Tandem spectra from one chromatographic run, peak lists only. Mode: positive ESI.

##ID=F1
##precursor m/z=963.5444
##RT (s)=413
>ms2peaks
495.2693 <53>
494.2689 <403>
493.2674 <1000>
393.1776 <136>
349.1790 <35>
315.1343 <36>
111.0438 <33>

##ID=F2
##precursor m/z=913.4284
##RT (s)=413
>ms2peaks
913.4287 <1000>
911.9088 <91>
911.4206 <27>
901.9425 <23>
885.3933 <25>
823.8322 <30>
823.3680 <28>
810.8727 <24>
766.3566 <26>
735.2977 <31>
688.9207 <23>
646.3293 <23>
522.7356 <23>
433.2025 <25>
271.1572 <34>
155.0956 <23>
155.0658 <33>
153.0941 <31>

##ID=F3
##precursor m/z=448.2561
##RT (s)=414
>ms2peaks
448.2561 <1000>
419.1840 <65>
376.1731 <125>
375.1694 <547>
362.1252 <74>
268.9741 <62>
258.8879 <63>
245.1221 <67>
211.0251 <66>
194.8893 <67>
193.0120 <63>
187.1191 <87>
181.8802 <62>
166.0917 <62>
164.1959 <59>
155.0733 <67>
111.0437 <84>
100.0482 <59>

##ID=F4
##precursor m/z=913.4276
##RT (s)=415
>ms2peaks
913.4215 <1000>
911.9103 <96>
885.8625 <114>
885.3729 <151>
780.3381 <96>
779.8396 <97>
777.3513 <60>
719.8076 <62>
712.3327 <57>
689.7800 <63>
663.7941 <123>
663.3081 <81>
471.1558 <72>
455.2052 <105>
361.1185 <65>
271.1580 <61>
251.0897 <61>
155.0725 <96>

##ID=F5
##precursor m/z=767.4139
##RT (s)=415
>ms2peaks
663.2945 <178>
623.3314 <191>
502.2516 <189>
501.2550 <199>
476.2721 <360>
475.2688 <389>
444.1921 <223>
389.1796 <212>
327.2077 <170>
297.1306 <357>
271.1446 <215>
217.1075 <361>
173.0818 <218>
167.0788 <180>
157.0827 <150>
155.0709 <1000>
149.0702 <222>
123.0913 <478>

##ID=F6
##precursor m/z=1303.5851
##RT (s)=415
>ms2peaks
1303.5931 <1000>
1300.6560 <8>
1300.5616 <6>
1298.6130 <9>
1295.7874 <6>
1283.6083 <14>
1282.6105 <17>
1281.6003 <14>
866.3907 <7>
849.4004 <7>
779.8184 <7>
525.1904 <6>
433.2037 <8>
417.2243 <6>
263.1504 <7>
217.1085 <6>
173.0805 <6>
155.0723 <10>

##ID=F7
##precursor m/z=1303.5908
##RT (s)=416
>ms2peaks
1303.5908 <1000>
1302.0333 <6>
1301.6235 <8>
1299.7627 <6>
1299.6285 <6>
1291.8473 <7>
1284.6146 <7>
1283.6073 <9>
1282.6169 <15>
1281.6041 <6>
789.3901 <6>
650.3261 <8>
455.2780 <6>
433.2142 <14>
417.2073 <7>
217.1086 <16>
173.0811 <17>
155.0721 <13>

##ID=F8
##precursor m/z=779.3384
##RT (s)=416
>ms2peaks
779.3365 <1000>
777.8259 <46>
777.3351 <71>
776.8304 <80>
776.3275 <93>
769.3494 <30>
768.8467 <64>
768.3442 <62>
552.2475 <25>
466.2077 <21>
433.2047 <31>
361.1155 <30>
261.1329 <23>
217.1082 <63>
173.0826 <48>
156.0729 <29>
155.0714 <261>
111.0440 <48>

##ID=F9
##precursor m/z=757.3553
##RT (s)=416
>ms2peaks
693.3297 <60>
649.3079 <54>
605.2772 <51>
532.2529 <51>
477.2325 <67>
433.2060 <171>
424.1996 <94>
389.1803 <233>
345.1531 <50>
316.1515 <93>
261.1340 <101>
218.1109 <57>
217.1075 <382>
208.1021 <143>
173.0813 <354>
156.0730 <98>
155.0711 <1000>
111.0446 <104>

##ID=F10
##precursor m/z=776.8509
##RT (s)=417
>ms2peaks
769.3508 <92>
768.8512 <192>
768.3464 <250>
660.7949 <72>
660.2995 <62>
552.7515 <63>
552.2469 <93>
444.1965 <61>
433.2056 <90>
389.1805 <68>
361.1167 <109>
358.1577 <74>
218.1105 <63>
217.1074 <209>
173.0807 <210>
156.0739 <99>
155.0706 <1000>
111.0442 <158>

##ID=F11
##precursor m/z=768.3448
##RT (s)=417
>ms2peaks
768.3447 <156>
766.3527 <108>
660.2924 <71>
552.7490 <65>
552.2495 <121>
466.2090 <65>
444.7017 <60>
433.2053 <94>
389.1801 <83>
218.1088 <62>
217.1076 <213>
174.0866 <63>
173.0820 <227>
157.0763 <68>
156.0754 <114>
155.0709 <1000>
123.0919 <96>
111.0443 <155>

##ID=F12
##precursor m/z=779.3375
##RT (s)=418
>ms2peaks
779.3381 <1000>
777.8349 <32>
777.3287 <97>
776.8301 <134>
776.3276 <116>
769.3507 <38>
768.8457 <75>
768.3453 <59>
660.8004 <37>
552.2438 <29>
444.1956 <26>
273.0618 <44>
251.0833 <27>
217.1088 <81>
173.0806 <58>
156.0725 <54>
155.0708 <266>
111.0440 <58>

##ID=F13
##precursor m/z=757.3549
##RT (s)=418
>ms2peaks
693.3307 <61>
649.3073 <109>
605.2759 <84>
477.2312 <83>
434.2078 <59>
433.2049 <286>
424.2047 <105>
389.1803 <273>
371.1705 <63>
345.1534 <57>
316.1513 <180>
261.1336 <140>
217.1074 <485>
208.1017 <160>
173.0816 <375>
156.0746 <129>
155.0707 <1000>
111.0445 <137>

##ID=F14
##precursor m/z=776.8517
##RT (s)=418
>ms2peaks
769.3573 <101>
768.8452 <193>
768.3441 <185>
682.8076 <163>
660.7967 <150>
552.7478 <94>
552.2477 <96>
466.6991 <97>
433.2028 <147>
389.1777 <145>
361.1187 <193>
358.1622 <127>
273.0653 <118>
217.1098 <164>
173.0830 <193>
156.0753 <159>
155.0708 <1000>
111.0445 <105>

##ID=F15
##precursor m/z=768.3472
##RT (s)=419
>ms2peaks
768.3452 <259>
766.3432 <534>
682.3145 <180>
660.3092 <183>
553.2514 <264>
552.2425 <271>
475.2562 <150>
448.8064 <151>
433.1982 <169>
389.1750 <234>
316.1515 <155>
239.0930 <150>
217.1086 <342>
173.0818 <366>
155.0705 <1000>
123.0898 <169>
111.0447 <317>
103.0757 <174>

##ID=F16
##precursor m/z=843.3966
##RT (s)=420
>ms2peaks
843.3953 <1000>
840.8550 <99>
808.9205 <90>
779.8206 <68>
744.2822 <70>
641.3364 <146>
513.0865 <73>
490.1250 <70>
467.0831 <73>
409.2061 <67>
290.9730 <65>
217.1091 <96>
173.0980 <65>
149.0717 <67>
148.0781 <66>
135.0105 <78>
129.0935 <65>
103.0736 <73>

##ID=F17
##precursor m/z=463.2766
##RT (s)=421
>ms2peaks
463.2766 <1000>
444.6588 <111>
425.6566 <128>
375.2224 <117>
297.1885 <115>
293.2125 <107>
291.2326 <140>
283.1577 <105>
219.0801 <109>
200.0990 <103>
191.0779 <103>
180.1095 <105>
151.0835 <115>
150.9003 <121>
144.1011 <130>
144.0606 <121>
124.0786 <121>
123.0855 <169>

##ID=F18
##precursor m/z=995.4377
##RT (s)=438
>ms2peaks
995.4361 <1000>
993.4228 <48>
992.9353 <108>
992.4315 <58>
985.4472 <65>
984.9529 <80>
984.4380 <87>
768.3561 <57>
649.3087 <44>
552.7485 <47>
433.2029 <90>
327.1411 <37>
309.1307 <39>
261.1282 <43>
221.0822 <38>
217.1064 <106>
173.0816 <66>
155.0708 <233>

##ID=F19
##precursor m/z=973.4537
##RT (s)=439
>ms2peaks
693.3328 <101>
649.3044 <175>
640.3046 <98>
605.2759 <248>
532.2507 <119>
477.2300 <162>
433.2056 <439>
424.2006 <111>
390.1824 <102>
389.1790 <510>
316.1506 <136>
261.1322 <168>
217.1068 <650>
208.1017 <107>
173.0813 <337>
156.0735 <174>
155.0709 <1000>
111.0440 <129>

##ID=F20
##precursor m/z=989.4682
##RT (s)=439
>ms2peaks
989.4708 <764>
985.4478 <236>
984.9482 <584>
984.4459 <392>
768.8586 <198>
768.3301 <296>
682.3092 <244>
649.3077 <234>
605.2836 <201>
433.2056 <668>
389.1753 <322>
371.1656 <192>
261.1325 <525>
221.0847 <187>
217.1062 <788>
173.0812 <427>
156.0753 <218>
155.0709 <1000>

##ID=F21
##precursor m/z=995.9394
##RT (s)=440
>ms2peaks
995.9397 <1000>
993.4282 <97>
992.9352 <61>
992.4266 <77>
985.9553 <36>
985.4510 <61>
984.9526 <117>
984.4439 <61>
768.8507 <39>
433.2043 <88>
389.1847 <35>
261.1313 <52>
217.1073 <102>
199.1001 <45>
173.0803 <55>
156.0758 <44>
155.0707 <267>
111.0439 <40>

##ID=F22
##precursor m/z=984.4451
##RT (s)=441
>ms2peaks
984.4426 <366>
962.4262 <126>
879.8825 <126>
768.3494 <341>
650.3118 <128>
649.3093 <148>
605.2751 <209>
433.2033 <196>
391.1882 <147>
389.1794 <265>
358.1683 <121>
261.1348 <189>
217.1068 <432>
173.0805 <311>
155.0706 <1000>
147.1143 <115>
133.0855 <163>
111.0435 <188>

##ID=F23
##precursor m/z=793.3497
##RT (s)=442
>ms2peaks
793.3506 <1000>
772.3745 <21>
763.3488 <19>
647.9932 <16>
610.2869 <16>
425.1727 <29>
424.1616 <74>
423.1645 <141>
403.1695 <18>
395.1803 <18>
394.1819 <79>
393.2494 <23>
393.1778 <240>
385.0579 <18>
380.1835 <17>
319.1733 <16>
172.0960 <19>
103.0777 <17>

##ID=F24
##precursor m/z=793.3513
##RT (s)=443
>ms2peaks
793.3506 <1000>
791.3685 <19>
615.2307 <30>
609.2792 <22>
446.7323 <15>
441.1937 <17>
424.1620 <58>
423.1610 <259>
411.2318 <20>
401.1841 <21>
394.1803 <42>
393.1769 <254>
385.1532 <19>
349.1848 <58>
276.1432 <15>
173.0807 <23>
155.0757 <28>
107.9709 <19>

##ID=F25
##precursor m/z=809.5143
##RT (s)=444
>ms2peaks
809.5099 <863>
369.2042 <156>
359.0273 <182>
335.2607 <229>
291.2326 <469>
273.2178 <163>
247.2072 <417>
221.1359 <182>
194.1007 <223>
193.0971 <1000>
178.1202 <166>
165.0925 <169>
155.0716 <187>
149.0731 <184>
147.0838 <188>
133.0866 <535>
121.0648 <259>
103.0750 <189>

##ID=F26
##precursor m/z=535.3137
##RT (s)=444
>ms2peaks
535.3085 <847>
533.3470 <160>
436.2341 <215>
435.2240 <1000>
391.2392 <361>
368.1292 <184>
312.0529 <170>
298.0503 <177>
297.0493 <196>
285.0107 <199>
282.2803 <175>
273.1625 <179>
266.9971 <194>
207.0297 <223>
185.0849 <165>
177.0462 <158>
123.0950 <203>
103.0778 <261>

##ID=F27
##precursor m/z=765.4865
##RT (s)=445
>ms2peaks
765.4883 <656>
763.3457 <98>
617.4256 <165>
393.1982 <89>
291.2330 <283>
253.1405 <109>
247.2042 <318>
217.1087 <155>
209.1181 <91>
194.1002 <333>
193.0972 <1000>
177.1126 <334>
175.0860 <110>
173.0961 <94>
165.0925 <203>
148.0829 <89>
133.0866 <387>
121.0622 <95>

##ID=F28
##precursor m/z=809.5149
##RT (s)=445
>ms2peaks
809.5190 <625>
782.3507 <177>
359.0212 <156>
292.2394 <203>
291.2362 <286>
273.2131 <154>
259.1084 <189>
247.2056 <434>
237.1210 <193>
217.1083 <205>
193.0966 <1000>
155.0681 <294>
149.0718 <215>
133.0861 <408>
121.0638 <213>
104.0083 <187>
103.0722 <185>
93.0727 <152>

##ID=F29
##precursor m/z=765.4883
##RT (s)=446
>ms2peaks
765.4891 <940>
386.0441 <138>
291.2325 <909>
248.2086 <136>
247.2083 <335>
237.1241 <249>
194.1012 <131>
193.0979 <1000>
177.1126 <345>
175.0891 <146>
150.0731 <123>
149.0708 <163>
147.0789 <123>
133.0882 <495>
131.0731 <160>
121.0663 <244>
103.0756 <184>
89.0610 <151>

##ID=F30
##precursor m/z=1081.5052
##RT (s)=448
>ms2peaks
821.3800 <86>
649.3068 <211>
640.2946 <114>
605.2781 <255>
532.2504 <93>
477.2340 <158>
434.2108 <146>
433.2058 <521>
390.1832 <95>
389.1812 <389>
316.1551 <90>
261.1340 <232>
217.1078 <697>
208.1031 <95>
173.0804 <449>
156.0749 <129>
155.0704 <1000>
111.0421 <124>

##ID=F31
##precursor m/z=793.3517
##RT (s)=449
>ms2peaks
793.3533 <1000>
791.0024 <146>
790.3694 <230>
789.5276 <107>
789.4627 <118>
727.4771 <105>
604.7714 <127>
584.7354 <105>
433.1977 <134>
415.2004 <115>
393.1685 <212>
317.1767 <102>
208.0952 <105>
189.0933 <137>
157.0803 <124>
155.0716 <156>
149.0693 <102>
127.0774 <104>

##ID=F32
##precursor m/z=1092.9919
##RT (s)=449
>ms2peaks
1093.0052 <248>
876.3893 <95>
768.3537 <96>
649.2998 <88>
640.7858 <78>
605.2711 <142>
530.2210 <87>
433.2074 <252>
371.1676 <85>
327.1472 <104>
261.1372 <81>
217.1054 <281>
199.0938 <116>
173.0807 <168>
156.0764 <133>
155.0705 <1000>
111.0440 <235>
83.0494 <85>

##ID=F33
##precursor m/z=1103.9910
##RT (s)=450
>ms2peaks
1103.9895 <1000>
1101.4950 <251>
1100.9790 <132>
1095.2144 <129>
1093.5128 <135>
1093.0066 <199>
1092.5016 <172>
1058.7883 <132>
768.3582 <166>
543.2443 <124>
446.2112 <143>
434.2217 <174>
433.2035 <137>
389.1837 <206>
371.1693 <132>
155.0719 <503>
111.0464 <130>
83.0520 <124>

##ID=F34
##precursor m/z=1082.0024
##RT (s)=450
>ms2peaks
865.4054 <115>
693.3336 <114>
650.3051 <185>
649.3033 <126>
606.2748 <192>
605.2775 <249>
434.2074 <139>
433.2048 <383>
424.2005 <139>
389.1789 <445>
327.1435 <132>
309.1353 <155>
261.1339 <176>
218.1117 <171>
217.1068 <442>
173.0826 <363>
156.0734 <141>
155.0714 <1000>

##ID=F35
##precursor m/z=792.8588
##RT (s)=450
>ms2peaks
792.8596 <1000>
791.0057 <156>
643.2988 <111>
589.3259 <150>
423.1588 <133>
412.1755 <111>
323.2388 <131>
291.2288 <167>
209.1404 <122>
197.1076 <118>
173.0740 <120>
167.1156 <131>
161.0788 <144>
155.0679 <126>
133.0884 <355>
108.0721 <118>
103.0787 <133>
89.0601 <178>

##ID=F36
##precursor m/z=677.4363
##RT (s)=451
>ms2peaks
677.4286 <345>
675.4113 <189>
485.3581 <124>
291.2325 <272>
248.2134 <177>
247.2045 <462>
217.1111 <127>
209.1149 <192>
194.0988 <421>
193.0970 <1000>
177.1159 <115>
175.0860 <167>
165.0913 <203>
149.1036 <171>
149.0710 <257>
133.0851 <274>
121.0661 <166>
103.0756 <175>

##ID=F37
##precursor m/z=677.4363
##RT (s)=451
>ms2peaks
677.4263 <429>
675.9089 <244>
675.4118 <423>
529.3669 <185>
476.9832 <200>
291.2301 <252>
281.1334 <188>
247.2065 <221>
209.1146 <185>
193.0970 <1000>
175.0870 <198>
173.0811 <217>
149.0703 <381>
147.0781 <188>
133.0860 <306>
123.0899 <208>
121.0657 <215>
89.0618 <262>

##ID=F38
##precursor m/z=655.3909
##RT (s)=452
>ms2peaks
655.3910 <1000>
653.3911 <72>
581.3173 <50>
512.6588 <33>
508.3732 <46>
489.3281 <39>
385.2632 <33>
349.1734 <35>
325.1469 <35>
292.2291 <35>
223.0682 <33>
173.0878 <38>
164.9202 <33>
158.1210 <35>
149.0716 <49>
123.0951 <56>
107.0761 <48>
103.0756 <51>

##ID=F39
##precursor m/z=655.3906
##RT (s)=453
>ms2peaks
655.3912 <1000>
653.3972 <214>
578.2629 <62>
569.2859 <47>
508.3336 <62>
419.2166 <69>
359.3045 <75>
338.2066 <75>
335.1619 <75>
311.1823 <48>
311.0876 <53>
302.0996 <53>
271.1565 <58>
173.0950 <50>
149.0706 <61>
147.0998 <55>
123.0891 <110>
103.0797 <96>

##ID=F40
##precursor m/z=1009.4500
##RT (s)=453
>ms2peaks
1009.4481 <1000>
1007.4825 <121>
1005.1499 <37>
988.5406 <36>
935.8717 <37>
880.4157 <34>
784.8160 <35>
621.0906 <37>
609.2776 <63>
574.2492 <34>
433.2052 <53>
410.8248 <33>
310.9229 <34>
297.1266 <33>
217.1094 <35>
156.0751 <32>
155.0697 <60>
111.0411 <53>

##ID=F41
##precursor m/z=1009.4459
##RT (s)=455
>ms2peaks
1009.4525 <1000>
1007.9390 <78>
1007.4968 <75>
802.2222 <41>
644.0135 <47>
610.2766 <50>
609.2725 <48>
545.7267 <40>
369.1735 <55>
357.2159 <49>
346.2502 <39>
263.1386 <42>
254.1085 <42>
252.1190 <39>
239.0960 <41>
156.0702 <44>
155.0697 <60>
103.0736 <39>

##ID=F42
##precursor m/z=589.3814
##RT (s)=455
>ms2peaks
587.8611 <145>
573.3149 <160>
489.6805 <129>
402.1848 <120>
316.1828 <175>
315.1785 <240>
291.2295 <341>
247.2002 <165>
221.0240 <124>
194.1010 <165>
193.0987 <1000>
177.1187 <124>
165.0919 <190>
155.0741 <194>
149.0670 <165>
133.9867 <127>
133.0857 <162>
89.0638 <124>

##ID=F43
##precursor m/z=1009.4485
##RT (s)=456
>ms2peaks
1009.4490 <1000>
1007.4962 <30>
1007.4279 <24>
1004.8856 <19>
947.4761 <21>
641.2751 <16>
640.2637 <54>
639.2603 <166>
617.2833 <20>
492.7211 <17>
477.8392 <17>
434.2137 <15>
428.7016 <21>
393.1791 <39>
389.1930 <18>
365.1760 <15>
254.1077 <16>
221.0064 <16>

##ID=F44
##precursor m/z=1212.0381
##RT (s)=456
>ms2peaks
1212.0430 <1000>
1210.0137 <92>
1209.5392 <136>
1209.0382 <102>
1208.5371 <111>
1202.0515 <89>
1201.0479 <99>
1200.5447 <115>
962.9346 <79>
876.3997 <102>
854.3892 <84>
650.3036 <93>
605.2840 <108>
433.2061 <223>
254.0991 <95>
217.1071 <152>
199.0945 <129>
155.0708 <471>

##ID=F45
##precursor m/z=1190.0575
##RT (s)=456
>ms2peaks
822.3895 <115>
821.3856 <159>
693.3336 <118>
649.3060 <234>
640.7991 <110>
606.2822 <135>
605.2777 <231>
433.2064 <533>
424.2041 <108>
389.1819 <467>
316.1525 <197>
261.1361 <248>
218.1105 <107>
217.1080 <751>
173.0815 <363>
156.0748 <135>
155.0711 <1000>
111.0440 <158>

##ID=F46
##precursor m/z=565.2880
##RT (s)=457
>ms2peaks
565.2863 <1000>
481.2395 <353>
419.3043 <437>
419.2731 <497>
387.1583 <461>
261.9037 <353>
238.0941 <587>
217.1064 <665>
201.0687 <371>
180.0588 <485>
176.0608 <413>
167.1243 <401>
164.9303 <365>
159.1127 <383>
158.9597 <377>
156.9507 <353>
150.0954 <365>
103.0757 <389>

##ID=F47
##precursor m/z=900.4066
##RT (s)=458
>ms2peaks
900.4087 <1000>
898.5676 <67>
897.5685 <92>
825.5962 <64>
708.2526 <56>
649.3132 <74>
477.2351 <70>
455.1901 <58>
433.2053 <103>
406.0751 <68>
377.3125 <60>
326.1371 <55>
297.1235 <67>
217.1119 <123>
185.0443 <55>
156.0732 <100>
155.0701 <204>
123.0906 <58>

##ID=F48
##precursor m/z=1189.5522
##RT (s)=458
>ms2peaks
822.3719 <240>
821.3759 <204>
693.3186 <335>
650.3300 <228>
649.3005 <316>
605.2717 <553>
561.2584 <382>
532.7451 <387>
434.2104 <392>
433.2080 <627>
389.1784 <427>
345.1544 <214>
261.1360 <333>
217.1077 <760>
199.1007 <211>
173.0812 <620>
156.0745 <501>
155.0718 <1000>

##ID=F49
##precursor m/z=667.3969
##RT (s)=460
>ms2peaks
667.4000 <1000>
637.9811 <69>
620.6944 <68>
469.2426 <69>
425.2260 <68>
416.1854 <76>
405.9430 <73>
389.2029 <71>
359.0275 <176>
343.2233 <67>
337.2822 <68>
292.8447 <85>
274.2335 <68>
270.8594 <66>
206.0154 <92>
155.0684 <67>
145.0693 <76>
108.0680 <70>

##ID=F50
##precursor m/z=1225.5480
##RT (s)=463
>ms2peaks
1225.5500 <1000>
1222.6639 <31>
1221.7509 <44>
1127.6984 <33>
1027.7147 <33>
657.8587 <36>
639.2545 <31>
618.2843 <33>
611.7317 <31>
521.1883 <37>
433.2096 <37>
401.1837 <42>
397.2057 <37>
354.2011 <34>
254.0958 <36>
167.0779 <39>
147.1071 <43>
129.0528 <36>

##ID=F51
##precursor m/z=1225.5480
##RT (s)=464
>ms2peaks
1225.5479 <1000>
1224.0365 <74>
1017.3393 <60>
852.0020 <68>
768.8240 <58>
683.3948 <60>
434.2104 <71>
397.2118 <60>
360.0397 <66>
327.1971 <62>
254.0952 <58>
236.9366 <61>
217.1015 <58>
158.9747 <73>
158.0860 <61>
148.9673 <64>
123.0773 <58>
101.0610 <83>

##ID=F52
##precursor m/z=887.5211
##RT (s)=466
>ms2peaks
887.5227 <1000>
883.8823 <147>
883.3622 <149>
676.7793 <149>
661.4028 <145>
603.8212 <147>
541.2446 <154>
437.2042 <201>
315.1653 <156>
315.1370 <152>
285.0147 <161>
282.2657 <197>
271.1608 <159>
193.0970 <299>
175.1387 <145>
155.0704 <410>
149.1154 <156>
142.9436 <142>

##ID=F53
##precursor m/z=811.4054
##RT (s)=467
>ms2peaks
811.4042 <1000>
809.5658 <150>
809.4081 <154>
808.4199 <215>
486.3691 <152>
433.2070 <195>
423.8623 <148>
401.1830 <239>
365.1706 <230>
299.0459 <152>
298.1297 <181>
297.0474 <188>
292.2531 <224>
217.1043 <239>
155.0721 <409>
133.0930 <154>
131.0595 <150>
87.0434 <168>

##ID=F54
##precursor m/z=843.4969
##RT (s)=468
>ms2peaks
843.4965 <1000>
784.3986 <173>
744.3907 <104>
743.4072 <119>
706.9200 <131>
624.0324 <110>
537.2924 <131>
528.8006 <108>
524.1794 <130>
479.0176 <122>
337.9544 <104>
297.1281 <124>
287.1500 <117>
150.9980 <108>
149.0717 <112>
111.0438 <156>
103.0736 <103>
83.0448 <146>

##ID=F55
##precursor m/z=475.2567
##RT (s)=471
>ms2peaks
475.2566 <661>
394.2555 <66>
394.1821 <296>
393.1773 <1000>
375.1728 <75>
360.2021 <69>
357.2198 <57>
350.1931 <53>
349.1871 <471>
295.1970 <54>
261.1546 <64>
254.0928 <55>
241.0892 <49>
214.1286 <58>
193.0565 <64>
149.0951 <91>
141.0506 <53>
127.1021 <53>

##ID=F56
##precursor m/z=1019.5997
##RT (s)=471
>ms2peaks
1019.5995 <1000>
1017.9232 <57>
981.6125 <67>
980.6005 <55>
881.8914 <54>
863.3972 <58>
855.5322 <59>
854.5444 <56>
853.5216 <59>
735.4675 <51>
706.4843 <55>
476.2238 <59>
319.1591 <52>
318.9958 <53>
155.0709 <54>
147.1086 <89>
133.0867 <51>
97.0306 <63>

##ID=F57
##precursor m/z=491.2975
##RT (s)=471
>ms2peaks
491.2965 <1000>
488.3602 <88>
406.2034 <86>
405.1772 <94>
295.0706 <66>
271.1474 <76>
255.2350 <93>
243.0921 <83>
231.0429 <66>
210.1221 <67>
171.0582 <71>
169.0489 <67>
168.0474 <73>
164.9330 <70>
149.0730 <147>
123.0943 <126>
105.0755 <67>
90.9728 <67>

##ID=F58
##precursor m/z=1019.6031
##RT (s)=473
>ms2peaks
1019.6054 <1000>
988.9345 <79>
855.5571 <153>
854.5394 <251>
853.5612 <100>
830.7227 <92>
705.6519 <76>
653.7654 <83>
534.2458 <75>
407.2097 <107>
302.8670 <76>
291.2512 <78>
253.9090 <85>
248.2134 <79>
193.0992 <123>
167.0822 <81>
155.0692 <84>
151.0908 <85>

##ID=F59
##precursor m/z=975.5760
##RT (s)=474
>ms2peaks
975.5743 <1000>
936.5871 <55>
895.2136 <36>
876.2969 <39>
812.5052 <43>
811.5363 <42>
810.5156 <61>
743.8591 <40>
499.3506 <47>
445.1913 <44>
433.2071 <48>
237.0906 <53>
203.1149 <36>
194.1030 <66>
193.0987 <48>
164.9330 <38>
155.0735 <63>
133.0878 <60>

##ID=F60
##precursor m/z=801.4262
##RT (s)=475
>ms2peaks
801.4267 <1000>
799.4749 <126>
797.4910 <37>
751.4160 <36>
699.7916 <36>
655.4019 <37>
627.3747 <34>
526.3349 <34>
297.1234 <39>
272.1535 <47>
239.0994 <41>
232.1231 <40>
199.1198 <35>
164.9357 <38>
155.0723 <38>
149.0693 <33>
123.0923 <56>
103.0738 <58>

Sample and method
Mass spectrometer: maXis
Method: C18 reversed phase, positive mode, LC-MS/MS, maXis Impact
Run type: blank
Project: Swab background analysis of catchall buccal swabs
MassIVE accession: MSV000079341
